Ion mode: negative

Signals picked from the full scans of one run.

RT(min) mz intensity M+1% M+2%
16.11 973.465 3.2e1 - -
16.11 833.593 3.0e1 - -
16.11 199.852 2.4e1 - -
16.11 860.567 2.2e1 - -
16.12 509.333 3.3e1 - -
16.12 696.510 2.7e1 - -
16.12 788.564 2.3e1 - -
16.12 495.110 1.5e1 - -
16.13 789.551 5.7e1 - -
16.13 742.501 4.6e1 - -
16.13 153.870 2.8e1 - -
16.13 1008.449 2.0e1 - -
16.13 710.558 1.8e1 - -
16.13 831.584 6.1e1 - -
16.13 543.437 4.5e1 - -
16.13 787.532 4.5e1 - -
16.13 482.341 4.3e1 - -
16.13 170.835 3.9e1 - -
16.13 628.453 3.9e1 - -
16.13 200.854 3.8e1 - -
16.13 867.584 3.5e1 - -
16.13 816.379 3.1e1 - -
16.13 407.271 3.0e1 - -
16.13 915.649 2.0e1 - -
16.13 774.583 1.9e1 - -
16.14 774.411 7.0e1 - -
16.14 221.844 7.0e1 - -
16.14 970.474 6.8e1 - -
16.14 779.418 4.4e1 - -
16.14 172.829 4.1e1 - -
16.14 528.452 2.7e1 - -
16.14 433.337 2.6e1 - -
16.14 878.601 2.0e1 - -
16.14 768.398 1.7e1 - -
16.14 125.930 1.6e1 - -
16.15 164.835 5.9e1 - -
16.15 972.474 5.6e1 - -
16.15 829.611 4.5e1 - -
16.15 113.926 3.7e1 - -
16.15 136.860 3.3e1 - -
